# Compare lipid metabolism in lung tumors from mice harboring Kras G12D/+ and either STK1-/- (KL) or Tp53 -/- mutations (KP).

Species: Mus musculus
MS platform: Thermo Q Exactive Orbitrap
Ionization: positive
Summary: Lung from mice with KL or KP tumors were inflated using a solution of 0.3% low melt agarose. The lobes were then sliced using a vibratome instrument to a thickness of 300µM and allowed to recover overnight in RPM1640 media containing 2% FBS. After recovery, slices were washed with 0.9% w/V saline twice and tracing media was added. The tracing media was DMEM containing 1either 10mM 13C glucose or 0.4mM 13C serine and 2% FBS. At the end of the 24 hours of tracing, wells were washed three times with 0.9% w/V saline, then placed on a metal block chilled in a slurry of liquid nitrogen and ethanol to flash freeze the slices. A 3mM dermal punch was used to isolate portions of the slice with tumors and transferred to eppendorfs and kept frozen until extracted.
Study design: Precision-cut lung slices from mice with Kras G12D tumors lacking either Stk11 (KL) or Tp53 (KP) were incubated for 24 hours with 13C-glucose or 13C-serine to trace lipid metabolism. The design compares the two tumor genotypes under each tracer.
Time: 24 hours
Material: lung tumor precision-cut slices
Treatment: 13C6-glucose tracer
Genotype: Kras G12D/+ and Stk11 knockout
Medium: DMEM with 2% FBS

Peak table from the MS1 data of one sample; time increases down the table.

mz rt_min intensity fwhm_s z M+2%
711.555 11.97 1.1e6 8 - -
1548.097 11.97 6.9e6 5 - -
731.573 11.97 4.7e6 5 - -
698.511 11.97 4.1e6 6 1 -
730.571 11.97 3.7e6 6 - -
1472.066 11.97 3.0e6 5 1 -
727.537 11.97 1.9e6 6 - -
1435.085 11.97 1.8e6 9 1 -
709.616 11.97 1.8e6 5 - -
725.552 11.97 1.5e6 5 - -
1398.089 11.97 1.4e6 5 - -
738.504 11.97 1.2e6 7 - -
1506.090 11.97 1.2e6 4 1 -
1471.087 11.97 1.2e6 3 - -
755.539 11.97 1.1e6 5 - -
1504.132 11.98 8.9e6 5 1 -
648.496 11.98 7.1e6 6 1 -
742.573 11.98 6.1e6 6 1 -
1528.129 11.98 5.2e6 5 1 -
1616.160 11.98 4.9e6 5 1 66
1438.122 11.98 3.0e6 5 1 61
823.635 11.98 2.7e6 4 1 74
760.613 11.98 2.2e6 6 - -
896.770 11.98 2.0e6 9 1 -
1510.165 11.98 1.8e6 4 1 -
819.621 11.98 1.7e6 5 - -
818.622 11.98 1.5e6 5 - -
1486.078 11.98 1.5e6 5 1 -
817.612 11.98 1.4e6 3 - -
757.607 11.98 1.3e6 7 - -
1469.080 11.98 1.2e6 5 - -
793.547 11.99 1.1e7 5 1 18
792.589 11.99 7.2e6 5 - -
1554.145 11.99 5.4e6 4 1 40
1558.158 11.99 1.7e6 4 1 -
1464.042 11.99 1.1e6 4 - -
1594.162 12.00 6.9e6 6 1 59
1552.117 12.00 3.1e6 6 1 -
841.577 12.00 1.7e6 7 - -
763.625 12.00 1.6e6 5 - -
1530.143 12.01 5.4e6 5 1 56
820.738 12.01 4.1e6 8 1 22
730.539 12.01 2.6e6 7 - -
861.610 12.01 2.0e6 5 1 -
715.568 12.01 1.7e6 8 - -
1572.100 12.01 1.7e6 5 - -
801.583 12.01 1.4e6 7 - -
755.600 12.01 1.4e6 6 - -
924.801 12.01 1.1e6 7 - -
650.512 12.02 2.6e6 5 1 -
1557.155 12.02 2.3e6 4 - -
830.567 12.02 2.1e6 6 - -
750.543 12.02 2.0e6 5 - -
1574.109 12.02 2.0e6 6 1 92
1506.049 12.02 1.9e6 6 - -
840.574 12.02 1.8e6 10 - -
1512.098 12.02 1.6e6 4 1 -
903.811 12.02 1.2e6 6 - -
1498.124 12.03 5.2e6 6 1 -
1551.112 12.03 4.2e6 7 - -
1462.121 12.03 3.6e6 5 1 -
1408.111 12.03 3.3e6 5 1 -
812.543 12.03 2.2e6 6 1 -
928.832 12.03 2.1e6 8 1 -
712.528 12.03 1.8e6 6 1 -
1532.064 12.03 1.5e6 3 1 62
900.801 12.03 1.3e6 6 - -
868.642 12.03 1.2e6 4 - -
1432.111 12.04 3.6e6 3 1 -
906.790 12.04 3.3e6 5 1 -
625.519 12.04 2.2e6 3 1 -
1508.058 12.04 2.0e6 9 1 52
921.773 12.04 1.9e6 7 - -
920.770 12.04 1.7e6 8 - -
700.527 12.04 1.6e6 7 - -
1578.132 12.04 1.4e6 4 - -
944.770 12.04 1.1e7 6 1 26
1476.132 12.04 1.0e7 10 1 -
796.584 12.04 1.0e7 4 1 18
714.618 12.04 8.5e6 6 1 -
704.522 12.04 4.6e6 5 1 -
1458.089 12.04 3.4e6 4 1 88
1522.119 12.04 2.6e6 3 1 -
1456.076 12.04 2.0e6 6 1 -
1529.168 12.04 1.9e6 2 - -
736.528 12.04 1.7e6 2 - -
836.543 12.04 1.6e6 8 - -
846.754 12.04 1.0e6 5 - -
745.548 12.05 1.1e7 4 - -
1434.126 12.05 1.0e7 3 1 -
740.556 12.05 4.9e6 3 1 -
837.610 12.05 4.4e6 4 1 20
858.600 12.05 3.7e6 6 1 -
1506.124 12.05 3.4e6 3 - -
1410.123 12.05 2.6e6 5 1 -
728.608 12.05 2.0e6 4 1 108
799.594 12.05 1.9e6 4 - -
780.588 12.05 1.8e6 4 1 -
522.597 12.05 1.4e6 7 - -
1416.039 12.05 1.4e6 3 1 -
601.519 12.05 1.3e6 3 - -
726.602 12.05 1.1e6 4 - -
772.584 12.06 1.3e7 4 1 15
820.584 12.06 1.1e7 4 1 17
1508.141 12.06 1.1e7 3 1 38
834.601 12.06 1.0e7 4 - -
1574.151 12.06 4.7e6 2 1 -
704.559 12.06 4.1e6 4 - -
1505.163 12.06 4.0e6 3 - -
1392.079 12.06 2.7e6 2 - -
1549.142 12.06 2.5e6 4 - -
799.635 12.06 2.5e6 3 1 89
775.595 12.06 2.2e6 3 1 -
1440.045 12.06 1.9e6 2 1 -
533.492 12.06 1.3e6 3 - -
860.806 12.06 1.2e6 6 - -
1480.128 12.07 5.1e6 5 - -
823.594 12.07 1.9e6 3 - -
1483.139 12.07 1.7e6 3 - -
1580.142 12.07 1.6e6 2 - -
807.636 12.07 1.2e6 3 - -
774.542 12.07 1.1e6 6 - -
776.559 12.07 1.0e6 4 - -
1466.116 12.08 1.0e7 9 1 -
1408.074 12.08 8.5e6 3 1 46
756.550 12.08 7.6e6 9 1 -
1465.175 12.08 6.6e6 4 1 73
1476.097 12.08 4.4e6 3 1 -
1463.172 12.08 3.6e6 3 1 -
1460.161 12.08 2.8e6 3 1 87
768.589 12.08 2.2e6 7 - -
1533.197 12.08 1.9e6 3 - -
538.519 12.09 1.2e7 6 1 13
706.574 12.09 3.6e6 3 - -
1426.118 12.09 3.5e6 6 1 54
1440.098 12.09 3.0e6 4 1 -
767.679 12.13 6.5e6 8 1 -
1413.095 12.13 1.1e6 6 - -
768.578 12.15 1.0e7 3 - -
1514.183 12.15 2.3e6 10 - -
1511.169 12.15 2.1e6 7 - -
775.595 12.15 1.5e6 6 - -
676.528 12.17 4.3e6 7 1 -
1514.095 12.17 2.9e6 3 1 -
1438.119 12.17 2.3e6 5 1 -
1541.200 12.17 2.2e6 7 1 -
807.638 12.17 1.1e6 4 - -
1496.048 12.17 5.0e6 4 1 76
794.626 12.17 2.8e6 5 - -
796.602 12.17 1.8e6 6 - -
797.636 12.17 1.5e6 5 - -
772.584 12.18 8.3e6 5 1 -
704.558 12.18 6.5e6 5 1 -
692.522 12.18 5.6e6 5 1 -
1558.157 12.18 2.8e6 5 1 -
1515.188 12.18 2.5e6 7 - -
1539.189 12.18 2.1e6 12 - -
747.573 12.18 1.9e6 7 - -
607.508 12.18 1.5e6 5 - -
1480.072 12.18 1.2e6 4 1 -
1534.154 12.19 4.0e6 3 1 -
816.589 12.19 3.8e6 5 1 -
695.531 12.19 3.0e6 5 - -
754.538 12.19 2.9e6 5 1 -
1491.095 12.19 2.8e6 3 - -
1440.136 12.19 2.7e6 3 1 -
836.606 12.19 1.3e6 6 - -
1516.105 12.20 6.0e6 4 - -
1510.163 12.20 2.3e6 5 - -
1550.150 12.20 1.9e6 8 1 -
837.609 12.20 1.5e6 5 - -
730.538 12.20 1.3e6 9 - -
757.622 12.21 6.0e6 5 - -
1516.196 12.21 2.2e6 5 1 63
1457.076 12.21 1.3e6 3 - -
1442.098 12.21 1.2e6 4 - -
753.553 12.22 1.1e7 8 1 -
1492.111 12.22 1.0e7 4 - -
669.334 12.22 6.8e6 4 1 -
1508.106 12.22 6.7e6 6 1 -
1511.205 12.22 5.8e6 6 1 -
1560.171 12.22 3.4e6 6 1 55
1434.090 12.22 3.4e6 4 1 53
1513.178 12.22 3.2e6 9 - -
746.509 12.22 2.6e6 5 1 -
1506.090 12.22 1.4e6 5 1 -
1536.171 12.23 8.9e6 4 1 47
1553.171 12.23 8.3e6 7 - -
583.508 12.23 4.6e6 6 1 -
1518.223 12.23 1.6e6 5 - -
1424.048 12.24 5.9e6 5 1 60
702.533 12.24 4.9e6 3 1 -
781.654 12.24 2.7e6 9 - -
1499.064 12.24 2.5e6 6 - -
1456.074 12.24 1.4e6 4 - -
1543.213 12.24 1.4e6 9 1 -
947.780 12.24 1.1e6 3 - -
1540.229 12.24 2.9e6 5 1 -
789.681 12.24 2.4e6 8 1 -
788.678 12.24 1.9e6 8 - -
1466.153 12.24 1.7e6 3 - -
822.600 12.24 1.4e6 14 - -
1512.174 12.25 3.8e6 8 - -
1519.229 12.25 2.0e6 5 - -
1517.221 12.25 1.9e6 6 - -
770.617 12.26 9.3e6 6 - -
1552.167 12.26 8.7e6 6 - -
1500.170 12.26 7.7e6 7 1 -
553.568 12.26 1.9e6 5 - -
1515.217 12.26 1.5e6 7 - -
1463.113 12.27 6.1e6 9 - -
787.675 12.27 2.6e6 8 - -
1578.188 12.27 2.5e6 15 1 -
784.664 12.27 2.1e6 5 - -
783.661 12.27 2.1e6 5 - -
791.688 12.27 2.0e6 9 1 75
786.671 12.27 1.7e6 5 - -
818.605 12.28 1.3e7 7 1 16
1535.213 12.28 7.7e6 5 1 97
1452.072 12.28 6.9e6 6 1 44
1427.066 12.28 4.1e6 5 1 37
1515.141 12.28 2.3e6 8 - -
785.668 12.28 2.0e6 7 - -
586.527 12.28 1.6e6 5 - -
571.579 12.28 1.4e6 7 - -
1418.059 12.28 1.2e6 4 - -
1566.146 12.28 1.2e6 8 - -
1513.134 12.29 5.2e6 10 - -
1534.120 12.29 3.1e6 5 1 -
1514.216 12.29 2.0e6 5 - -
1478.116 12.30 7.1e6 4 1 46
1442.058 12.30 3.7e6 6 - -
1464.119 12.30 3.3e6 7 1 -
821.741 12.30 1.1e6 3 - -
1444.071 12.31 5.0e6 5 1 50
577.519 12.31 3.1e6 7 1 -
1468.074 12.31 2.6e6 6 - -
1500.079 12.31 2.4e6 6 1 -
1567.151 12.31 1.2e6 7 - -
717.526 12.31 1.2e6 5 - -
821.638 12.31 1.1e6 4 - -
585.524 12.31 3.6e6 7 - -
1492.134 12.31 3.4e6 6 1 -
552.575 12.31 3.0e6 5 1 -
550.568 12.31 2.8e6 4 1 -
705.552 12.31 2.1e6 5 - -
564.615 12.31 1.4e6 5 - -
971.789 12.31 1.3e6 7 - -
717.628 12.31 1.2e6 8 - -
1554.182 12.32 9.6e6 6 1 47
1508.163 12.32 8.5e6 4 1 38
1476.075 12.32 6.5e6 9 1 34
524.466 12.32 5.8e6 6 1 -
752.598 12.32 4.6e6 3 - -
731.581 12.32 3.7e6 5 - -
559.503 12.32 3.4e6 6 1 -
609.523 12.32 1.9e6 4 - -
759.622 12.32 1.7e6 10 - -
522.524 12.32 1.3e6 5 - -
1540.148 12.32 1.3e6 3 - -
1512.129 12.33 6.6e6 9 - -
521.456 12.33 6.3e6 6 1 -
556.493 12.33 4.2e6 6 1 -
730.575 12.33 3.4e6 6 - -
1443.062 12.33 3.3e6 7 - -
1485.156 12.33 2.4e6 4 - -
1469.077 12.33 2.0e6 5 1 75
772.525 12.33 1.7e6 5 1 -
820.738 12.33 1.4e6 12 - -
1563.196 12.33 1.3e6 3 - -
556.588 12.33 1.2e6 4 - -
566.622 12.33 1.1e6 4 - -
740.522 12.34 3.8e6 9 - -
1514.137 12.34 3.3e6 10 - -
762.662 12.34 2.7e6 7 - -
758.622 12.34 2.0e6 12 - -
548.562 12.34 1.4e6 5 - -
756.612 12.34 1.3e6 9 - -
767.541 12.34 1.3e6 4 - -
708.544 12.34 1.2e6 14 - -
562.609 12.34 1.2e6 4 - -
1594.178 12.35 1.0e7 5 1 -
554.582 12.35 2.3e6 5 - -
1502.090 12.35 2.1e6 5 - -
1584.134 12.35 1.8e6 3 1 -
1603.191 12.35 1.7e6 4 1 -
744.603 12.36 5.2e6 4 - -
1553.130 12.36 3.4e6 4 - -
1558.120 12.36 2.7e6 3 1 -
688.527 12.36 2.3e6 4 - -
703.574 12.36 2.0e6 10 1 -
847.644 12.36 1.4e6 3 - -
851.657 12.36 1.3e6 5 - -
755.569 12.37 9.7e6 5 1 18
633.519 12.37 8.2e6 5 1 13
1568.162 12.37 7.6e6 5 1 -
900.801 12.37 2.6e6 5 - -
1516.074 12.37 2.2e6 5 1 -
1628.200 12.37 2.2e6 4 1 58
828.611 12.37 1.9e6 5 1 -
970.785 12.37 1.9e6 6 - -
709.548 12.37 1.5e6 7 - -
1542.088 12.37 1.3e6 5 1 -
861.668 12.37 1.3e6 5 - -
1592.164 12.37 1.2e6 4 - -
1564.207 12.37 1.1e6 6 - -
697.592 12.37 1.1e6 5 - -
732.590 12.38 1.2e7 6 1 -
630.509 12.38 6.2e6 4 1 -
1668.194 12.38 4.0e6 3 1 59
785.578 12.38 3.5e6 8 - -
804.591 12.38 3.3e6 5 1 -
745.622 12.38 3.1e6 4 1 -
856.582 12.38 2.9e6 3 1 -
1580.199 12.38 2.9e6 8 1 50
809.587 12.38 2.4e6 12 - -
1626.147 12.38 2.3e6 4 1 -
802.625 12.38 1.4e6 3 - -
680.525 12.38 1.1e6 4 - -
1552.126 12.38 3.4e6 4 - -
1560.136 12.38 3.0e6 6 1 74
1586.150 12.38 2.6e6 3 1 -
651.534 12.38 2.5e6 5 1 -
798.600 12.38 2.4e6 6 - -
807.604 12.38 2.2e6 4 - -
1529.127 12.38 2.2e6 4 1 -
741.526 12.38 2.1e6 6 - -
1584.096 12.38 2.0e6 4 1 -
1629.156 12.38 1.8e6 3 - -
616.492 12.38 1.6e6 3 - -
848.647 12.38 1.5e6 6 1 81
611.540 12.38 1.4e6 3 - -
815.664 12.38 1.3e6 7 - -
757.555 12.38 1.2e6 7 - -
1644.194 12.39 6.2e6 4 1 75
1526.112 12.39 2.5e6 4 1 -
814.535 12.39 1.9e6 4 1 -
800.558 12.39 1.6e6 5 - -
1587.109 12.39 1.6e6 4 - -
764.522 12.39 1.3e6 7 - -
1570.177 12.40 9.5e6 10 1 -
1544.162 12.40 9.4e6 4 1 94
1602.145 12.40 5.7e6 4 1 61
1536.137 12.40 4.2e6 4 1 -
832.582 12.40 4.0e6 5 1 -
1626.214 12.40 2.2e6 5 - -
754.604 12.40 1.4e6 3 - -
809.612 12.40 1.3e6 4 - -
762.543 12.41 7.2e6 5 1 -
827.657 12.41 2.8e6 5 1 52
1539.150 12.41 2.0e6 9 - -
818.626 12.41 1.5e6 4 1 -
785.590 12.41 1.5e6 3 - -
1311.851 12.41 1.1e6 9 - -
1560.096 12.42 4.5e6 5 1 68
797.636 12.42 4.4e6 9 - -
801.651 12.42 3.9e6 8 - -
1558.164 12.42 3.4e6 7 1 -
806.603 12.42 2.1e6 6 - -
822.641 12.42 2.1e6 6 - -
1492.073 12.42 1.8e6 10 1 -
1561.188 12.42 1.7e6 4 1 -
1486.160 12.42 1.7e6 2 - -
1578.146 12.43 1.2e7 5 1 44
1572.190 12.43 1.0e7 7 1 64
1534.191 12.43 4.5e6 9 1 38
1553.172 12.43 4.4e6 5 - -
780.592 12.43 4.1e6 7 1 -
772.611 12.43 3.1e6 7 1 -
823.644 12.43 2.8e6 5 1 107
1502.112 12.43 2.4e6 7 1 -
1496.098 12.43 2.1e6 9 - -
1339.874 12.43 1.4e6 13 - -
794.626 12.43 1.2e6 3 - -
1501.139 12.43 1.1e6 5 - -
800.647 12.44 3.0e6 7 - -
1445.115 12.44 1.8e6 10 - -
1451.125 12.44 1.5e6 7 - -
1541.212 12.44 1.4e6 5 - -
1478.152 12.45 8.5e6 7 1 -
1466.149 12.45 4.2e6 7 1 57
606.509 12.45 3.6e6 6 1 -
609.519 12.45 3.6e6 6 1 -
1538.196 12.45 2.4e6 5 1 -
784.608 12.45 1.5e6 7 - -
1476.136 12.45 1.4e6 5 - -
1595.247 12.45 1.2e6 4 - -
1452.137 12.45 1.2e7 7 1 -
732.620 12.45 1.2e7 5 - -
724.593 12.45 1.1e7 4 1 -
1554.143 12.45 1.0e7 5 1 58
771.608 12.45 9.8e6 11 - -
627.535 12.45 5.8e6 7 1 -
799.644 12.45 3.6e6 6 - -
1494.087 12.45 3.6e6 6 1 -
803.657 12.45 3.6e6 6 1 67
802.654 12.45 2.9e6 7 - -
798.640 12.45 2.9e6 7 - -
1488.173 12.45 2.2e6 5 1 -
1519.219 12.45 2.0e6 3 - -
